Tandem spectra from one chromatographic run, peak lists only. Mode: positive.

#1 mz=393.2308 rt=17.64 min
[107.0649,9]
[114.0891,10]
[116.0751,8]
[120.0819,14]
[128.1078,100]
[129.1137,12]
[143.1144,11]
[185.1625,10]
[230.1374,19]
[283.0952,8]

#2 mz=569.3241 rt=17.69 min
[129.1053,61]
[144.1053,61]
[158.9638,100]
[196.1276,66]
[209.0912,74]
[230.0813,61]
[241.1874,71]
[245.1188,68]
[253.1624,63]
[326.1454,63]

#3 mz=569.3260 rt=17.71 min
[110.0684,71]
[132.1044,82]
[162.0891,71]
[173.1331,62]
[178.1158,68]
[213.1253,62]
[231.0922,100]
[235.0868,65]
[255.1365,65]
[267.0846,76]

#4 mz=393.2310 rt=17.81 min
[114.0915,89]
[115.0943,16]
[128.1075,100]
[150.0921,14]
[152.1069,12]
[164.1042,20]
[174.1115,12]
[216.1231,25]
[227.1727,12]
[273.1795,12]

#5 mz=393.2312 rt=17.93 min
[114.0919,54]
[128.1078,100]
[129.1095,8]
[160.0972,8]
[164.1088,8]
[212.1288,8]
[216.1242,12]
[227.1741,8]
[230.1401,13]
[309.1807,8]

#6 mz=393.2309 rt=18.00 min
[100.1134,9]
[114.0914,51]
[120.0786,9]
[128.1074,100]
[129.1102,10]
[150.0924,10]
[174.1147,10]
[198.1114,11]
[230.1385,15]
[309.1797,11]

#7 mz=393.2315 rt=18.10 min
[114.0912,100]
[150.0921,10]
[156.0693,7]
[174.1129,9]
[198.1117,19]
[210.1103,7]
[216.1200,18]
[218.1286,7]
[273.1798,7]
[309.1869,11]

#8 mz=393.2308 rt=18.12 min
[114.0920,100]
[132.1006,9]
[150.0936,9]
[174.1125,10]
[180.1017,12]
[198.1110,20]
[216.1224,21]
[227.1754,9]
[273.1764,19]
[309.1867,13]

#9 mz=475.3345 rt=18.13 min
[74.8925,40]
[78.9801,46]
[132.1095,49]
[152.0335,44]
[185.1018,38]
[229.1577,100]
[230.1662,44]
[263.1813,40]
[310.0816,40]
[361.1957,67]

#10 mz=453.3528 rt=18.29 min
[100.1141,20]
[182.1568,28]
[209.1649,96]
[210.1489,100]
[211.1516,33]
[226.1924,28]
[308.2680,26]
[326.2798,52]
[336.2274,23]
[435.3353,61]

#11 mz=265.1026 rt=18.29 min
[108.9659,8]
[167.0606,15]
[206.0844,100]
[207.0897,25]
[208.0957,16]
[219.0922,24]
[220.0918,15]
[235.0868,15]
[247.0873,38]
[265.0997,29]

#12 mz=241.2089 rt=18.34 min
[95.0835,7]
[121.1009,10]
[123.1161,100]
[124.1221,5]
[137.9688,6]
[140.1434,21]
[172.9377,5]
[184.1358,6]
[185.1197,7]
[203.1288,5]

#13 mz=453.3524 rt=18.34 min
[100.1129,41]
[209.1654,67]
[210.1481,100]
[211.1546,25]
[226.1916,29]
[228.1578,20]
[326.2783,47]
[336.2281,34]
[435.3328,50]
[436.3339,26]

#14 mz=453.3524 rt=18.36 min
[100.1132,47]
[209.1648,89]
[210.1489,100]
[226.1902,35]
[228.1597,15]
[308.2671,18]
[326.2782,43]
[336.2272,50]
[435.3350,50]
[436.3326,23]

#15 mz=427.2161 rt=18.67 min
[114.0912,100]
[115.0963,8]
[133.0838,10]
[150.0933,12]
[166.0862,24]
[208.0997,18]
[216.1223,14]
[217.1200,9]
[307.1624,13]
[343.1640,10]

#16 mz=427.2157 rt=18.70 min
[114.0919,100]
[120.0787,11]
[136.0741,8]
[156.0588,11]
[166.0906,12]
[198.1139,8]
[208.0933,8]
[216.1225,14]
[308.1777,10]
[343.1646,19]

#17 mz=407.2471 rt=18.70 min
[108.0442,9]
[120.0851,8]
[122.0605,12]
[128.1072,100]
[158.0592,8]
[175.1198,8]
[230.1396,23]
[245.1190,9]
[294.1129,8]
[342.1691,9]

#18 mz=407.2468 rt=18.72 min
[102.0673,8]
[111.0411,7]
[128.1066,100]
[129.0695,7]
[135.0812,10]
[140.1048,7]
[182.0631,8]
[230.1381,15]
[245.1838,10]
[287.1978,10]

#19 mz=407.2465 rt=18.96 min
[128.1073,100]
[129.1103,16]
[132.1015,8]
[164.1064,9]
[165.1115,10]
[174.1136,10]
[212.1271,13]
[230.1402,17]
[231.1444,11]
[323.2029,9]

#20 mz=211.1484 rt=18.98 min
[98.0605,18]
[103.0557,16]
[114.0907,14]
[120.0808,39]
[138.1294,36]
[154.0733,14]
[168.0682,26]
[182.0831,12]
[183.0912,15]
[196.0642,100]

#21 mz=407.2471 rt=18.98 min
[128.1071,100]
[129.1123,8]
[152.1073,7]
[164.1053,18]
[196.0959,6]
[212.1294,9]
[230.1403,25]
[245.1843,7]
[287.1931,11]
[323.1934,7]

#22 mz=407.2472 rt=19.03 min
[128.1074,100]
[129.1103,11]
[164.1070,9]
[174.1138,10]
[194.1211,11]
[212.1295,5]
[230.1380,27]
[231.1429,5]
[287.1948,9]
[323.1947,11]

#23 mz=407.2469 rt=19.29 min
[128.1078,100]
[129.1107,19]
[152.1065,7]
[164.1082,9]
[174.1107,10]
[230.1418,17]
[231.1407,7]
[248.1457,9]
[287.1995,7]
[323.1935,6]

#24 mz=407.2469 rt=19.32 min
[100.1138,7]
[128.1073,100]
[164.1091,12]
[174.1110,6]
[212.1292,14]
[230.1399,21]
[241.1913,8]
[287.1998,11]
[288.2070,6]
[323.1935,9]

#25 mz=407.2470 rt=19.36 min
[97.0328,8]
[126.0511,8]
[128.1068,100]
[132.0979,12]
[168.0231,8]
[182.1190,9]
[230.1380,12]
[251.1292,10]
[259.1451,9]
[343.1223,9]

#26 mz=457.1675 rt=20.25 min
[120.0786,62]
[132.0777,34]
[142.0224,39]
[159.0887,36]
[204.0650,36]
[207.0612,34]
[339.1340,43]
[365.1119,87]
[383.1218,100]
[455.1908,44]

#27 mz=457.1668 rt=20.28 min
[129.0313,68]
[168.1139,57]
[190.0309,57]
[237.0621,59]
[257.1493,62]
[265.0981,57]
[275.0179,59]
[289.0988,57]
[299.0825,62]
[339.1325,100]

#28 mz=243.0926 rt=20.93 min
[103.0516,18]
[130.0648,21]
[145.0761,31]
[146.0794,13]
[170.0714,21]
[172.0875,100]
[173.0900,17]
[198.0680,78]
[199.0673,16]
[216.0760,31]

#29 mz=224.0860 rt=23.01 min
[151.9401,8]
[155.0613,10]
[171.0598,14]
[179.0090,7]
[179.0594,100]
[180.0644,31]
[181.0754,34]
[197.0727,15]
[207.0538,19]
[207.0830,11]

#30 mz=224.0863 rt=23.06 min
[152.0518,10]
[171.0547,5]
[179.0602,100]
[180.0641,16]
[181.0757,19]
[182.0819,5]
[196.0844,6]
[197.0711,8]
[207.0564,20]
[208.0587,5]

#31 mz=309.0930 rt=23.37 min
[100.0238,8]
[120.0872,9]
[147.0756,8]
[205.0698,8]
[206.0818,35]
[207.0948,8]
[233.0680,12]
[235.0847,38]
[263.0817,100]
[264.0843,21]

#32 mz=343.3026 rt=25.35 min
[109.1046,11]
[123.1221,5]
[124.1258,6]
[165.1629,5]
[184.1783,5]
[185.8226,5]
[190.1188,5]
[217.9562,5]
[240.2331,100]
[241.2381,24]

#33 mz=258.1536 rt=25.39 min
[146.0619,11]
[159.0711,10]
[162.0532,10]
[183.0692,23]
[184.0765,52]
[185.0826,16]
[186.0543,11]
[198.0918,100]
[199.0960,10]
[226.1271,14]

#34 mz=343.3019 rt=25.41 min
[95.0857,3]
[109.1017,7]
[110.1048,2]
[183.1771,12]
[240.2336,100]
[241.2356,19]
[242.2440,3]

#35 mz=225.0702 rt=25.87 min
[100.9537,6]
[129.0417,7]
[140.9626,6]
[152.0517,16]
[153.0466,10]
[159.0283,6]
[179.0604,100]
[180.0640,12]
[197.0682,9]
[207.0530,17]

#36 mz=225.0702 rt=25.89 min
[126.9690,9]
[127.9740,9]
[152.0464,13]
[171.0547,6]
[179.0607,100]
[180.0646,28]
[197.0707,13]
[198.0795,6]
[207.0546,14]
[208.0609,7]

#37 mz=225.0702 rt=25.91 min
[129.0446,4]
[149.0427,3]
[152.0490,5]
[171.0582,6]
[179.0602,100]
[180.0623,18]
[181.0740,5]
[197.0723,10]
[207.0548,29]
[208.0585,4]

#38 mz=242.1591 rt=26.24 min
[145.0524,16]
[159.0677,100]
[160.0721,16]
[168.0812,15]
[172.0767,28]
[173.0812,16]
[184.0763,73]
[185.0805,26]
[186.0907,20]
[242.1558,19]

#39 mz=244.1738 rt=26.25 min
[132.0798,8]
[159.0681,100]
[160.0717,15]
[168.0805,11]
[172.0759,26]
[173.0827,10]
[184.0771,31]
[185.0823,11]
[199.1075,7]
[242.1577,8]

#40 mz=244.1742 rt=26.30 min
[131.0787,2]
[146.0624,6]
[158.0630,3]
[159.0682,100]
[160.0717,15]
[172.0760,33]
[173.0817,16]
[174.0876,3]
[184.0818,5]
[186.0859,4]

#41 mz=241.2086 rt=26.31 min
[130.0669,7]
[131.0787,4]
[146.0611,4]
[158.0589,10]
[159.0682,100]
[160.0799,6]
[172.0757,47]
[173.0817,6]
[184.0761,6]
[223.0578,4]

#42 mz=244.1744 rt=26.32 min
[158.0603,2]
[159.0683,100]
[160.0729,15]
[172.0767,38]
[173.0817,12]
[174.0887,4]
[186.0909,3]

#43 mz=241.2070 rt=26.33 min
[76.9263,3]
[95.0901,3]
[130.0667,4]
[132.0801,4]
[158.0619,6]
[159.0683,100]
[160.0737,8]
[172.0764,67]
[173.0833,11]
[184.0792,8]

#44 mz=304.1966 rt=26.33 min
[132.0421,6]
[158.0572,8]
[159.0690,10]
[172.0722,6]
[175.0703,7]
[176.0696,11]
[212.2389,10]
[286.1801,100]
[287.1855,15]
[288.1867,9]

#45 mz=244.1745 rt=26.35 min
[130.0650,4]
[145.0517,2]
[146.0597,2]
[159.0692,100]
[160.0740,15]
[172.0773,23]
[173.0841,10]
[244.1712,71]

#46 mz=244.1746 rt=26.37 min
[130.0663,3]
[159.0687,100]
[160.0724,12]
[172.0766,27]
[173.0817,11]
[186.0917,2]
[244.1708,78]

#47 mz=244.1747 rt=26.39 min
[130.0649,3]
[145.0536,3]
[159.0685,100]
[160.0732,15]
[172.0760,30]
[173.0821,8]

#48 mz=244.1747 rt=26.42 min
[130.0664,3]
[145.0499,2]
[146.0589,3]
[158.0576,2]
[159.0687,100]
[160.0729,13]
[172.0760,29]
[173.0833,7]
[174.0884,3]

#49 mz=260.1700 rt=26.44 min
[130.0647,5]
[144.0444,5]
[158.0603,9]
[159.0679,100]
[160.0696,10]
[162.0546,19]
[172.0751,23]
[175.0628,5]
[186.0913,27]
[187.0932,5]

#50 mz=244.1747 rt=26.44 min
[93.0553,5]
[130.0660,8]
[132.0790,6]
[144.0509,4]
[158.0583,5]
[159.0681,100]
[160.0701,20]
[172.0755,47]
[172.9479,3]
[173.0824,14]

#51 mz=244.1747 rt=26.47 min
[97.9911,5]
[100.0746,6]
[130.0675,6]
[138.9824,5]
[159.0681,100]
[160.0733,19]
[161.0759,7]
[172.0773,33]
[173.0823,17]
[186.0932,7]

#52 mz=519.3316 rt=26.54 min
[151.0352,8]
[158.1072,11]
[184.1889,7]
[225.1714,9]
[260.1652,100]
[261.1680,44]
[262.1843,5]
[283.1525,8]
[296.1017,7]

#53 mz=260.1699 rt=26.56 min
[158.0608,9]
[159.0683,100]
[160.0716,16]
[162.0555,28]
[172.0755,29]
[173.0823,6]
[175.0637,5]
[186.0921,30]
[187.0959,4]
[200.1069,5]

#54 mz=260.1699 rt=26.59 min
[130.0652,5]
[144.0456,7]
[158.0609,11]
[159.0689,100]
[160.0722,10]
[162.0560,25]
[172.0767,22]
[173.0812,8]
[175.0635,9]
[186.0921,30]

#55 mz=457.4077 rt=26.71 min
[112.0765,16]
[116.0712,100]
[117.0742,11]
[158.0814,41]
[336.3414,14]
[380.3182,31]
[381.3163,15]
[398.3274,58]
[399.3285,15]
[457.4031,77]

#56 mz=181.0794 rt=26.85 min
[102.0335,9]
[104.0519,8]
[116.9272,8]
[130.0427,7]
[136.0396,7]
[155.0568,5]
[181.0763,100]

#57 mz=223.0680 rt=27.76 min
[151.0250,20]
[162.9701,17]
[169.0385,14]
[189.0222,14]
[191.0014,100]
[207.0331,58]
[208.0319,16]
[209.0129,66]
[210.0116,41]
[211.0009,22]

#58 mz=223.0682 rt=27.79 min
[133.0130,14]
[151.0246,22]
[188.9961,10]
[189.0227,12]
[191.0008,100]
[192.0042,11]
[193.0003,12]
[207.0317,25]
[209.0123,100]
[210.0130,37]

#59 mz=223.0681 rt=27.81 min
[133.0151,13]
[137.0116,12]
[178.9642,11]
[191.0016,73]
[192.0017,15]
[192.9950,9]
[207.0329,61]
[209.0117,100]
[210.0126,38]
[211.0067,12]

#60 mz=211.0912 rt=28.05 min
[115.0536,21]
[140.0493,15]
[142.0657,20]
[166.0644,14]
[167.0590,16]
[168.0680,25]
[169.0767,100]
[170.0796,22]
[193.0763,84]
[194.0790,16]

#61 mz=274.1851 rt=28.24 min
[99.9899,12]
[130.0628,12]
[158.0616,37]
[159.0676,100]
[160.0705,20]
[162.0565,28]
[172.0734,30]
[175.0604,14]
[176.0703,18]
[186.0906,13]

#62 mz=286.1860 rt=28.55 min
[144.0416,17]
[158.0609,32]
[184.0760,84]
[185.0854,24]
[186.0580,15]
[187.0583,15]
[197.0793,15]
[198.0914,100]
[199.0968,34]
[226.1199,14]

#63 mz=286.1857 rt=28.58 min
[158.0600,20]
[159.0681,40]
[162.0552,23]
[171.0687,16]
[172.0759,23]
[184.0765,77]
[185.0822,21]
[198.0919,100]
[212.1084,15]
[226.1227,20]

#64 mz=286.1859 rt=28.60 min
[158.0599,16]
[159.0677,25]
[162.0558,13]
[172.0759,15]
[183.0682,15]
[184.0766,76]
[185.0822,22]
[186.0561,17]
[198.0923,100]
[199.0958,13]

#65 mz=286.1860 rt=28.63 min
[159.0677,38]
[162.0559,17]
[172.0749,17]
[184.0762,80]
[185.0819,21]
[186.0544,17]
[198.0916,100]
[199.0958,21]
[212.1066,18]
[240.1378,23]

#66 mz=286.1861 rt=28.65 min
[158.0599,22]
[159.0680,34]
[172.0758,18]
[183.0683,15]
[184.0758,73]
[185.0822,28]
[186.0544,16]
[198.0910,100]
[199.0964,26]
[240.1375,17]

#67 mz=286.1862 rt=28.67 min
[158.0610,24]
[159.0677,41]
[172.0756,23]
[183.0683,17]
[184.0761,98]
[185.0824,32]
[198.0923,100]
[199.0964,26]
[212.1068,21]
[240.1387,18]

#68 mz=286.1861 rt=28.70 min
[158.0594,20]
[159.0678,40]
[172.0762,18]
[184.0759,91]
[185.0826,28]
[186.0562,19]
[198.0918,100]
[199.0966,22]
[212.1073,18]
[240.1397,21]

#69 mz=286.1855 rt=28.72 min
[158.0601,18]
[159.0679,41]
[162.0550,18]
[184.0755,75]
[185.0831,25]
[186.0537,20]
[198.0919,100]
[199.0950,18]
[212.1055,17]
[240.1388,17]

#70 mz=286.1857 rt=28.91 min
[158.0588,44]
[159.0695,82]
[162.0548,55]
[172.0765,26]
[183.0678,22]
[184.0758,58]
[186.0885,21]
[198.0913,100]
[199.0994,28]
[212.1081,23]

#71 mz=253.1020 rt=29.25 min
[128.0415,7]
[136.1231,10]
[164.9857,7]
[178.9642,7]
[179.0608,100]
[180.0620,16]
[197.0697,11]
[207.0552,41]
[208.0532,11]
[214.0779,7]

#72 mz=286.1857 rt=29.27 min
[158.0592,68]
[159.0675,100]
[162.0567,36]
[172.0760,67]
[175.0626,51]
[183.0672,31]
[184.0764,54]
[198.0921,36]
[212.1087,36]
[286.1822,42]

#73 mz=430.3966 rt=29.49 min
[120.1070,6]
[133.0874,6]
[158.9661,11]
[187.0984,6]
[276.1697,7]
[281.1951,6]
[311.2955,100]
[312.2978,38]
[312.3550,6]
[421.2002,6]

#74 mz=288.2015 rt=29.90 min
[158.0599,6]
[159.0679,100]
[160.0707,15]
[162.0553,29]
[172.0757,25]
[173.0808,7]
[175.0630,7]
[186.0907,26]
[187.0937,6]
[270.1859,8]

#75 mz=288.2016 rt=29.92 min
[144.0444,7]
[159.0677,100]
[160.0718,8]
[162.0550,32]
[172.0758,29]
[173.0824,8]
[175.0624,5]
[186.0917,20]
[200.1071,6]
[214.1239,8]

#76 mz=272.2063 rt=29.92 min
[159.0681,100]
[160.0724,16]
[168.0815,7]
[172.0761,49]
[173.0811,15]
[184.0753,49]
[185.0821,42]
[186.0903,17]
[198.0916,6]
[270.1844,24]

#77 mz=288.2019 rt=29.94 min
[144.0440,6]
[158.0605,9]
[159.0680,100]
[160.0707,15]
[162.0548,32]
[172.0757,23]
[173.0821,6]
[175.0628,6]
[186.0913,22]
[270.1842,6]

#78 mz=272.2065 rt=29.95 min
[159.0679,100]
[160.0722,13]
[168.0819,4]
[172.0759,35]
[173.0819,13]
[184.0756,19]
[185.0830,11]
[186.0897,9]
[270.1840,9]

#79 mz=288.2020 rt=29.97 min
[144.0429,4]
[158.0589,5]
[159.0679,100]
[160.0713,10]
[162.0552,23]
[172.0755,21]
[173.0812,5]
[175.0625,6]
[186.0918,24]
[214.1233,5]

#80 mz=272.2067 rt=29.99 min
[130.0639,2]
[158.0598,2]
[159.0683,100]
[160.0721,14]
[172.0758,29]
[173.0820,9]
[184.0763,3]
[185.0826,2]
[186.0916,6]
[214.1204,2]

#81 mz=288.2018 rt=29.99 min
[158.0596,8]
[159.0681,100]
[160.0724,11]
[162.0552,35]
[172.0763,33]
[173.0809,6]
[175.0634,7]
[186.0917,35]
[200.1072,6]
[214.1225,4]

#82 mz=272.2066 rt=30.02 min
[130.0648,4]
[132.0784,3]
[159.0678,100]
[160.0726,15]
[172.0764,42]
[173.0815,14]
[184.0745,4]
[185.0804,2]
[186.0915,5]
[270.1847,3]

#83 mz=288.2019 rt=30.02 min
[144.0443,8]
[158.0601,7]
[159.0676,100]
[160.0711,12]
[162.0550,39]
[172.0766,22]
[173.0791,6]
[175.0637,7]
[186.0920,21]
[200.1075,9]

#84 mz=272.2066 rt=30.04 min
[146.0584,3]
[159.0680,100]
[160.0746,8]
[162.0532,4]
[172.0752,57]
[173.0817,19]
[174.0891,2]
[184.0755,4]
[186.0906,8]
[214.1233,2]

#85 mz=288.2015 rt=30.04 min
[144.0410,12]
[159.0676,100]
[160.0708,28]
[162.0552,26]
[163.0564,7]
[172.0765,30]
[173.0819,10]
[186.0908,24]
[187.0943,13]
[214.1205,8]

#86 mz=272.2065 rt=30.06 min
[97.9952,6]
[146.0660,6]
[159.0686,100]
[160.0718,16]
[172.0475,6]
[172.0754,67]
[173.0820,22]
[184.0755,12]
[186.0911,12]
[188.1089,6]

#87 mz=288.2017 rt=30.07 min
[144.0462,7]
[146.0649,8]
[159.0685,100]
[160.0714,10]
[162.0554,25]
[172.0764,22]
[175.0625,15]
[186.0568,8]
[186.0898,11]
[214.1212,11]

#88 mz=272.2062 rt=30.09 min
[109.1033,8]
[111.0789,8]
[134.1033,7]
[146.0611,10]
[159.0689,100]
[160.0730,19]
[172.0745,58]
[184.0750,11]
[185.0825,12]
[186.0936,6]

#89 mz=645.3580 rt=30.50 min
[153.0014,7]
[158.9686,5]
[171.1427,6]
[315.1042,28]
[316.1049,11]
[353.2307,59]
[475.2167,23]
[499.2831,10]
[503.2386,6]
[645.3496,100]

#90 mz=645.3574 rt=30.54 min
[126.0580,12]
[183.0966,17]
[315.1036,99]
[353.2255,100]
[354.2387,26]
[475.2167,30]
[476.2234,14]
[477.2200,15]
[499.2909,45]
[500.2988,21]

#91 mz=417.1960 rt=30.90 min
[105.0343,5]
[111.0424,6]
[129.0589,9]
[177.0899,58]
[178.0944,13]
[242.1064,7]
[295.1556,7]
[347.1239,6]
[415.0693,6]
[417.1915,100]

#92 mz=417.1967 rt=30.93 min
[105.0356,32]
[106.0348,9]
[123.0426,10]
[126.0962,10]
[129.0571,10]
[163.0709,9]
[177.0923,100]
[178.0930,9]
[273.1647,9]
[345.1247,12]

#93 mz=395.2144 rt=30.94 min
[101.0615,7]
[105.0335,57]
[111.0448,19]
[124.0460,7]
[129.0530,21]
[165.0630,9]
[177.0915,100]
[201.1142,15]
[273.1715,7]
[393.2126,19]

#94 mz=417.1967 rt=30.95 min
[105.0330,29]
[122.0897,7]
[123.0446,16]
[177.0922,100]
[178.0954,24]
[271.2002,8]
[273.1676,20]
[295.1537,20]
[345.1260,7]
[346.1404,7]

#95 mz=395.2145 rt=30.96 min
[101.0618,10]
[105.0338,31]
[106.0404,9]
[111.0453,15]
[123.0427,9]
[129.0566,17]
[177.0918,100]
[201.1129,10]
[273.1742,8]
[393.2041,11]

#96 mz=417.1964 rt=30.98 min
[105.0353,18]
[106.0396,9]
[111.0421,17]
[123.0471,11]
[129.0555,12]
[177.0917,100]
[178.0965,41]
[273.1730,10]
[295.1506,24]
[345.1291,16]

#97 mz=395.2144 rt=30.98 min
[101.0603,7]
[105.0331,38]
[106.0368,19]
[111.0425,20]
[123.0437,15]
[129.0541,10]
[177.0910,100]
[178.0959,11]
[201.1156,13]
[393.2108,18]

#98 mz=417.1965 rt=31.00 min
[105.0330,27]
[106.0387,7]
[123.0445,15]
[177.0908,100]
[178.0950,20]
[220.1069,8]
[223.9139,10]
[241.1060,11]
[295.1532,33]
[345.1283,15]

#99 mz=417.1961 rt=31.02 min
[105.0347,52]
[106.0367,25]
[111.0431,30]
[123.0446,29]
[123.1174,27]
[124.0458,24]
[177.0910,100]
[178.0954,49]
[273.1670,20]
[345.1332,25]

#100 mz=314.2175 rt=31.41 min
[130.0666,21]
[158.0593,28]
[159.0683,100]
[160.0723,30]
[162.0583,22]
[172.0771,76]
[174.0558,24]
[210.0935,21]
[216.1064,18]
[314.2133,27]

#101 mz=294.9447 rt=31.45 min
[146.0602,9]
[158.0609,11]
[159.0685,73]
[170.0842,8]
[172.0758,100]
[173.0840,23]
[186.0925,22]
[198.0880,12]
[214.1219,13]
[234.8845,9]

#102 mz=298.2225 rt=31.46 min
[158.0590,8]
[159.0685,89]
[160.0734,17]
[172.0762,62]
[173.0819,20]
[184.0752,6]
[186.0907,10]
[198.0931,8]
[199.0992,6]
[298.2184,100]

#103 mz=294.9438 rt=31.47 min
[130.0635,8]
[146.0580,8]
[159.0688,100]
[160.0761,7]
[172.0761,96]
[173.0836,24]
[184.0783,27]
[186.0927,35]
[198.0917,20]
[200.1070,12]

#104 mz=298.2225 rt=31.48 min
[130.0614,5]
[145.0514,6]
[158.0604,9]
[159.0687,100]
[160.0739,16]
[172.0768,75]
[173.0815,21]
[185.0828,5]
[186.0923,11]
[200.1085,8]

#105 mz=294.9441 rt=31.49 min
[115.9651,10]
[130.0669,13]
[158.0600,17]
[159.0698,91]
[160.0794,19]
[172.0760,100]
[173.0812,18]
[184.0758,11]
[186.0915,24]
[198.0927,10]

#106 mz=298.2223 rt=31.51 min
[158.0603,6]
[159.0682,100]
[160.0748,20]
[172.0759,71]
[173.0822,22]
[174.0896,6]
[184.0773,7]
[185.0830,5]
[186.0917,12]
[198.0922,9]

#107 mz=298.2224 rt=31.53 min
[158.0583,13]
[159.0683,100]
[160.0739,21]
[172.0757,79]
[173.0827,31]
[174.0883,6]
[184.0723,9]
[185.0840,12]
[186.0915,13]
[200.1038,5]

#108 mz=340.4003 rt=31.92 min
[95.0844,100]
[105.1297,90]
[163.0685,95]
[167.0432,100]

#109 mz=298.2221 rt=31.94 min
[159.0677,100]
[160.0739,32]
[172.0768,79]
[173.0801,23]
[183.0691,15]
[184.0733,19]
[186.0927,32]
[198.0970,13]
[199.0952,13]
[210.0972,16]

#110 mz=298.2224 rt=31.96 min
[130.0678,11]
[159.0688,100]
[160.0744,18]
[172.0765,79]
[173.0839,16]
[184.0782,9]
[185.0829,12]
[186.0928,21]
[210.0923,10]
[228.1394,9]

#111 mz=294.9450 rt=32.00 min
[109.9022,8]
[130.0632,7]
[154.0681,8]
[159.0676,100]
[159.9603,9]
[172.0762,65]
[183.0664,8]
[184.0736,9]
[198.0898,8]
[210.0941,10]

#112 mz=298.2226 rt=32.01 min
[146.0568,9]
[159.0688,100]
[160.0719,10]
[172.0764,87]
[173.0828,29]
[183.0665,9]
[184.0770,18]
[185.0855,9]
[186.0922,11]
[199.1004,8]

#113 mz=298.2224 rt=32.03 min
[159.0690,100]
[160.0735,24]
[172.0767,87]
[173.0821,31]
[184.0717,9]
[186.0914,10]
[198.0900,12]
[200.1088,9]
[210.0941,7]
[242.1557,9]

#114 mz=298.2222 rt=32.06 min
[159.0679,95]
[160.0707,28]
[172.0758,100]
[173.0824,26]
[183.0731,11]
[195.9305,6]
[198.0892,12]
[200.1015,12]
[210.0900,7]
[296.2010,8]

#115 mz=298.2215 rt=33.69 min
[144.0822,8]
[159.0706,44]
[168.0840,12]
[172.0771,16]
[184.0759,54]
[185.0831,47]
[186.0919,21]
[187.0977,10]
[198.0919,16]
[298.2173,100]

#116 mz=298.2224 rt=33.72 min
[159.0679,30]
[160.0748,20]
[162.9158,11]
[166.0728,12]
[168.0791,21]
[172.0781,37]
[184.0757,80]
[185.0842,100]
[186.0897,24]
[258.7903,12]

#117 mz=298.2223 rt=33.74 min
[158.0596,11]
[159.0683,61]
[172.0745,45]
[173.0806,29]
[174.0906,17]
[184.0770,89]
[185.0853,100]
[186.0909,35]
[199.0943,18]
[270.2249,12]

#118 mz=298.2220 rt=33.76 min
[159.0708,51]
[160.0801,13]
[170.0612,6]
[172.0791,14]
[184.0780,31]
[185.0836,100]
[186.0923,21]
[198.0944,6]
[199.1035,7]
[251.0456,7]

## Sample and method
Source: Pseudomonas aeruginosa
MS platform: maXis
Preparation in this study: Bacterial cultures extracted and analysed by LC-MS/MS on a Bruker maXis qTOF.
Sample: strain: PAO1 phzF2 transposon mutant; genotype: phzF2 transposon insertion mutant; treatment: pyocyanin
Dataset: Paeruginosa PAO1 - PhzF2 metabolomics
MassIVE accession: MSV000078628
